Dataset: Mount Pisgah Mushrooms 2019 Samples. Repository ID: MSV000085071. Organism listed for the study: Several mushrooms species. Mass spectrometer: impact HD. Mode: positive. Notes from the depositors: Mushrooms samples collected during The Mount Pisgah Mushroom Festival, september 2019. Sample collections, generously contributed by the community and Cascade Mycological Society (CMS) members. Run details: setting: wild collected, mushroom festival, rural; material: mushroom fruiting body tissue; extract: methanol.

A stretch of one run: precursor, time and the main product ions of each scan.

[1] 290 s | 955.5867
  104.082;13
  105.085;2
  184.055;30
  185.058;4
  263.224;1
  337.265;19
  338.267;5
  339.271;1
  399.267;2
  417.233;1
  431.196;1
  453.180;4
  454.186;1
  460.279;4
  461.288;1
  468.325;1
  478.287;12
  479.292;3
  483.242;1
  502.326;5
  503.330;4
  504.332;1
  506.344;1
  520.337;100
  521.340;73
  522.259;1
  522.342;23
  523.280;1
  523.343;5
  525.248;1
  525.282;1
  527.295;2
  542.318;3

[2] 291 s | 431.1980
  95.059;2
  107.969;3
  109.077;3
  110.036;4
  119.987;3
  121.077;5
  122.003;41
  124.015;2
  124.053;4
  131.971;30
  132.973;2
  133.967;2
  135.094;5
  136.950;17
  144.998;15
  149.111;3
  151.963;4
  153.978;27
  155.974;2
  177.980;100
  178.983;8
  179.977;9
  191.161;8
  195.008;25
  197.004;2
  205.977;3
  209.173;6
  222.206;5
  223.005;22
  226.201;4
  232.191;3
  250.203;11
  251.206;2
  278.199;78
  279.202;13
  312.188;3

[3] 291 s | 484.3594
  144.081;4
  162.093;2
  236.134;100
  237.138;11
  238.140;1
  466.348;9
  467.349;2
  484.359;35

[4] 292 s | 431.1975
  107.060;2
  107.969;4
  109.076;4
  110.035;5
  119.988;3
  121.078;6
  122.003;45
  124.000;2
  124.016;2
  124.053;5
  131.971;31
  132.972;2
  133.967;2
  135.095;6
  136.950;15
  144.998;18
  149.111;3
  151.962;5
  153.978;25
  155.974;2
  177.980;100
  178.983;9
  179.976;9
  191.162;9
  195.008;25
  197.004;2
  209.173;8
  222.206;5
  223.005;21
  226.201;5
  232.192;3
  250.202;12
  251.206;3
  278.199;76
  279.202;12
  312.188;2

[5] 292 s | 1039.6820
  104.082;21
  105.086;1
  184.055;24
  185.059;1
  313.261;2
  483.245;9
  484.248;2
  502.324;6
  503.330;1
  518.343;5
  519.347;1
  520.337;100
  521.340;29
  522.342;6
  534.352;1
  542.249;2
  542.319;29
  543.323;11
  544.328;2
  623.443;1
  1039.679;10

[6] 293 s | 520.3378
  86.069;3
  104.082;15
  124.977;4
  174.130;1
  184.055;60
  185.059;3
  258.097;2
  313.263;2
  337.263;3
  415.276;16
  416.279;3
  431.271;100
  432.275;25
  433.229;2
  433.277;4
  459.267;3
  502.327;2
  518.343;17
  520.337;9

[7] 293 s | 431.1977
  81.042;4
  93.044;3
  95.059;4
  97.076;3
  107.060;4
  107.968;3
  109.075;5
  110.035;5
  121.077;5
  122.003;36
  123.095;3
  124.052;5
  131.971;30
  133.968;4
  135.095;6
  136.950;13
  144.998;16
  147.095;3
  149.112;4
  153.978;15
  177.980;100
  178.983;8
  179.975;10
  191.162;10
  194.084;6
  195.008;23
  222.207;5
  223.004;18
  226.201;6
  250.203;11
  269.178;4
  270.180;5
  278.199;64
  279.201;16
  338.259;4
  429.263;7

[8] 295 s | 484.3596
  95.060;1
  144.080;5
  162.092;1
  218.123;1
  236.134;100
  237.138;12
  238.140;2
  323.248;2
  422.358;2
  466.348;16
  467.352;5
  484.359;79

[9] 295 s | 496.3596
  95.059;1
  109.077;1
  124.976;2
  144.080;7
  154.991;1
  162.093;1
  173.002;1
  184.055;42
  185.058;3
  236.134;100
  237.138;10
  271.188;3
  313.263;10
  314.266;2
  326.260;2
  357.230;1
  407.270;4
  434.358;1
  478.348;12
  479.356;5
  494.344;5
  496.359;71

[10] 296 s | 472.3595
  85.003;2
  104.083;3
  113.003;1
  121.079;2
  123.056;2
  132.078;2
  133.080;3
  135.094;2
  144.081;3
  145.080;2
  149.110;2
  159.095;3
  161.073;2
  162.091;3
  163.127;2
  173.111;4
  175.092;2
  177.979;2
  185.114;2
  187.129;2
  197.112;3
  201.112;2
  211.094;2
  215.091;2
  236.135;100
  237.138;10
  308.284;2
  309.174;2
  311.187;3
  312.190;2
  454.349;11
  455.308;2
  455.344;3
  469.300;2
  470.342;2
  472.359;44

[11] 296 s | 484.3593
  81.042;1
  95.058;1
  130.062;2
  144.080;5
  145.082;1
  162.093;2
  222.117;2
  236.134;100
  237.138;11
  238.140;2
  317.237;1
  323.250;2
  422.356;1
  466.348;12
  467.351;4
  482.340;2
  484.359;65

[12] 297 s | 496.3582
  144.080;3
  162.092;3
  236.134;100
  237.137;11
  238.140;1
  391.274;10
  392.278;3
  407.270;66
  408.274;16
  409.277;2
  435.265;2
  478.348;9
  479.352;3
  494.342;13
  496.359;45

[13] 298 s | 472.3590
  144.080;5
  162.093;1
  218.122;1
  236.134;100
  237.137;12
  238.140;1
  311.248;3
  410.356;1
  454.348;16
  455.351;5
  472.359;74

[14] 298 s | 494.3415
  104.082;1
  144.080;2
  162.093;1
  174.130;1
  184.055;7
  236.134;59
  237.138;5
  391.274;14
  392.277;3
  407.270;100
  408.273;25
  409.276;4
  435.265;2
  478.348;6
  494.341;15

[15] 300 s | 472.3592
  136.978;1
  144.080;5
  162.094;2
  208.102;3
  236.134;100
  237.138;13
  311.248;3
  392.251;1
  410.267;2
  410.355;2
  454.348;17
  455.350;5
  456.273;1
  470.356;2
  472.358;69

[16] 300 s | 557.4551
  81.043;13
  83.058;9
  95.060;8
  109.078;8
  113.036;10
  121.077;8
  124.052;8
  127.006;9
  147.094;9
  157.080;41
  159.099;16
  160.098;9
  171.094;8
  191.085;8
  201.141;7
  209.116;9
  249.149;12
  257.176;7
  258.039;26
  275.186;7
  277.206;8
  279.189;8
  279.217;12
  317.236;18
  321.213;7
  375.312;11
  393.307;100
  394.313;42
  426.336;10
  497.371;8
  527.097;31
  536.415;7
  539.439;9
  555.256;7
  555.406;10
  557.455;80

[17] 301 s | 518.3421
  174.130;3
  184.055;5
  415.275;10
  416.278;3
  417.291;20
  418.294;3
  431.271;71
  432.275;19
  433.287;100
  434.290;20
  435.293;2
  459.266;3
  460.270;1
  461.281;1
  518.342;13

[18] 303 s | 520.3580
  174.129;1
  184.055;11
  415.275;1
  417.291;17
  418.295;5
  431.271;7
  432.275;2
  433.287;100
  434.290;28
  435.292;4
  461.284;1
  518.341;1
  520.357;19

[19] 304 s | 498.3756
  144.080;4
  162.093;3
  236.134;100
  237.137;11
  238.140;1
  478.349;2
  480.363;8
  481.368;3
  496.359;12
  498.375;37

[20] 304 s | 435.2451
  67.025;4
  79.027;3
  81.042;14
  83.059;5
  91.029;3
  93.043;10
  95.059;25
  96.062;5
  97.039;4
  97.075;4
  98.958;60
  105.045;5
  107.061;7
  109.076;21
  119.062;5
  121.077;11
  123.093;14
  133.078;8
  135.094;8
  137.110;6
  147.096;10
  149.112;9
  151.128;4
  154.990;76
  161.112;11
  163.129;7
  165.143;4
  173.002;18
  175.129;8
  189.145;4
  245.213;14
  246.216;3
  263.224;31
  264.227;4
  337.264;100
  338.267;24

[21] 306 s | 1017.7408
  184.056;2
  417.292;6
  418.295;1
  433.287;18
  434.291;5
  461.284;1
  498.376;2
  520.358;100
  521.362;30
  522.357;15
  523.358;4
  1017.741;3

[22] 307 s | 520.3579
  86.070;2
  104.081;10
  124.977;2
  174.129;2
  184.055;41
  185.058;2
  258.097;1
  339.279;1
  417.292;14
  418.294;5
  433.287;100
  434.291;30
  435.293;4
  461.281;4
  462.284;1
  504.339;2
  520.357;21

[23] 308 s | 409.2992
  67.025;1
  81.042;3
  83.033;4
  84.017;19
  85.020;1
  91.029;1
  93.043;2
  95.059;4
  101.046;5
  102.029;2
  107.060;2
  109.077;3
  119.062;1
  121.077;2
  123.094;1
  129.043;18
  130.027;100
  131.030;5
  133.078;1
  135.094;1
  147.055;24
  147.095;2
  148.059;2
  163.128;1
  175.128;1
  245.213;1
  263.225;3

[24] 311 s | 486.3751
  130.064;2
  144.080;5
  218.122;1
  222.118;3
  236.134;100
  237.138;11
  238.138;2
  325.264;1
  424.372;2
  468.364;19
  469.368;6
  470.368;1
  484.360;3
  486.375;87

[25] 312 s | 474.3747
  144.080;4
  162.092;3
  236.134;100
  237.138;12
  238.140;2
  456.363;8
  457.366;3
  474.374;34

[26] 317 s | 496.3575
  174.130;1
  236.134;9
  393.290;15
  394.294;3
  409.286;100
  410.289;25
  411.293;3
  437.281;2
  480.364;1
  496.357;18

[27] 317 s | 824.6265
  106.025;6
  130.028;5
  153.979;2
  177.982;3
  184.053;3
  236.132;4
  306.229;6
  313.259;4
  317.195;3
  319.213;3
  321.230;4
  363.238;12
  364.244;5
  365.220;3
  368.270;4
  393.289;10
  394.291;4
  409.287;35
  410.289;14
  418.254;5
  430.286;2
  459.229;10
  481.212;70
  481.287;4
  482.216;31
  483.212;11
  483.303;3
  496.356;100
  497.363;31
  498.364;7
  522.379;3
  529.296;56
  530.304;12
  531.298;5
  786.555;3
  822.567;3

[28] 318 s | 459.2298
  95.060;3
  97.075;2
  110.035;4
  119.987;3
  121.078;5
  122.004;33
  124.052;3
  131.971;24
  133.967;2
  135.094;5
  136.950;13
  144.998;15
  151.963;4
  153.978;26
  155.974;2
  173.077;6
  177.980;100
  178.983;8
  179.976;8
  191.089;4
  194.085;6
  195.008;26
  196.009;2
  219.194;5
  223.005;24
  224.006;3
  225.001;2
  237.207;5
  250.239;4
  254.234;4
  278.236;10
  306.232;77
  307.235;17
  340.222;3
  366.293;3
  456.377;3

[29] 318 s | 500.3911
  144.081;4
  162.092;2
  236.134;100
  237.138;12
  238.140;2
  410.290;1
  480.365;1
  482.379;10
  483.383;3
  498.375;7
  500.391;40

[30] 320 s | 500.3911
  144.081;7
  162.094;1
  177.981;2
  182.063;1
  200.111;1
  236.134;100
  237.137;11
  238.140;1
  306.237;2
  313.259;1
  337.264;1
  393.294;1
  409.293;1
  410.288;4
  411.291;1
  480.364;13
  481.364;3
  482.382;4
  483.382;1
  497.286;3
  497.359;2
  498.299;2
  498.376;55
  500.389;20

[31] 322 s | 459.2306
  84.054;6
  95.060;9
  107.062;7
  107.969;6
  121.077;6
  122.003;36
  131.971;39
  136.951;15
  144.997;18
  152.050;17
  153.978;23
  161.075;12
  161.112;6
  163.129;7
  177.980;100
  178.982;14
  179.976;11
  181.030;6
  185.079;10
  187.095;6
  194.986;7
  195.007;23
  198.058;9
  222.118;9
  223.003;21
  233.099;6
  250.241;6
  269.141;12
  278.237;8
  287.156;7
  306.231;78
  307.235;19
  315.151;8
  333.161;11
  339.279;7
  353.192;8

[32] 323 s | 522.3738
  174.130;1
  419.307;17
  420.311;4
  433.286;2
  435.303;100
  436.306;30
  437.307;4
  463.297;3
  522.374;22

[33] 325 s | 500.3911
  95.060;1
  144.080;6
  200.110;1
  236.134;100
  237.137;13
  238.136;1
  339.279;2
  438.391;1
  480.363;4
  481.369;2
  482.379;13
  483.383;4
  484.383;1
  498.375;23
  500.390;66

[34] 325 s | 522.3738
  86.068;5
  95.060;2
  97.075;2
  104.082;24
  109.077;2
  124.977;8
  140.049;2
  147.097;2
  154.988;2
  184.055;100
  185.058;4
  224.022;2
  236.133;17
  258.097;2
  327.274;2
  331.214;2
  337.265;5
  341.296;6
  350.259;2
  353.296;10
  417.290;8
  418.289;2
  419.307;13
  420.306;2
  432.265;2
  433.285;45
  434.287;9
  435.302;60
  436.303;19
  437.304;2
  463.298;3
  481.289;2
  506.358;6
  508.390;3
  520.296;2
  520.354;8

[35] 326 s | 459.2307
  83.056;3
  95.059;3
  107.060;2
  110.036;4
  121.078;5
  122.003;33
  124.000;3
  124.054;4
  131.970;22
  133.079;3
  135.094;6
  136.951;14
  144.998;15
  151.962;3
  153.979;24
  155.975;2
  159.096;3
  161.113;2
  177.980;100
  178.981;7
  179.976;4
  195.008;28
  196.013;2
  219.195;5
  223.004;26
  224.006;3
  237.207;5
  250.238;3
  254.236;5
  260.225;3
  278.237;10
  306.231;76
  307.235;18
  308.234;2
  340.221;3
  459.237;2

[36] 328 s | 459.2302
  81.042;3
  95.059;3
  97.075;3
  107.969;3
  110.035;3
  119.988;3
  121.077;6
  122.003;40
  123.007;2
  123.999;2
  124.053;4
  131.971;30
  133.966;3
  135.094;6
  136.950;14
  144.997;17
  149.112;3
  151.962;6
  153.978;26
  155.975;3
  177.980;100
  178.982;8
  179.977;9
  195.008;27
  197.005;3
  205.975;3
  219.195;5
  223.005;23
  237.207;5
  250.239;4
  254.234;5
  260.224;3
  278.235;10
  306.232;72
  307.234;16
  340.221;3

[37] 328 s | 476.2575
  95.059;2
  107.969;4
  110.034;3
  121.078;3
  122.003;23
  131.971;12
  135.094;4
  136.951;12
  144.997;5
  151.962;5
  153.978;41
  155.974;4
  177.980;91
  178.983;11
  179.977;8
  195.008;24
  197.004;3
  205.977;3
  219.195;5
  223.005;35
  224.005;5
  225.000;3
  236.135;12
  237.206;6
  250.238;3
  254.233;7
  260.225;3
  278.235;9
  306.231;100
  307.235;20
  308.238;3
  340.220;3
  459.229;17
  460.234;4
  461.229;3
  474.372;9

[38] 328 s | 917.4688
  122.004;1
  131.971;2
  136.950;2
  144.999;1
  151.962;1
  153.978;44
  154.980;3
  155.974;4
  177.981;28
  178.982;3
  179.978;4
  195.008;5
  205.978;2
  223.005;38
  224.007;4
  225.002;3
  237.204;2
  254.235;2
  278.233;2
  306.233;68
  307.236;13
  308.237;1
  317.164;2
  337.266;1
  340.217;1
  441.219;2
  457.226;1
  459.230;100
  460.232;28
  461.228;12
  462.232;2
  481.210;3

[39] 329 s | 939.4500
  187.120;2
  241.090;2
  299.247;2
  323.176;2
  335.247;3
  337.223;2
  337.266;16
  338.265;2
  431.234;2
  443.324;2
  456.306;2
  459.228;4
  460.222;3
  467.312;2
  479.213;2
  479.274;2
  479.309;2
  481.212;100
  481.291;5
  482.216;27
  483.218;10
  483.301;2
  484.223;3
  505.352;2
  510.376;4
  531.236;2
  586.325;2
  937.568;3

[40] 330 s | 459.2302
  83.060;4
  95.059;3
  107.968;3
  110.035;3
  121.078;11
  122.004;39
  123.093;6
  131.972;22
  133.080;5
  133.966;4
  135.094;5
  136.055;5
  136.949;10
  144.998;20
  145.081;4
  146.002;4
  147.095;5
  151.961;4
  153.979;27
  161.111;4
  162.118;3
  177.980;100
  178.984;9
  179.976;6
  189.145;5
  190.150;6
  195.009;26
  203.164;4
  205.978;5
  219.196;5
  223.004;24
  250.238;6
  278.238;9
  306.231;77
  307.235;15
  409.301;3
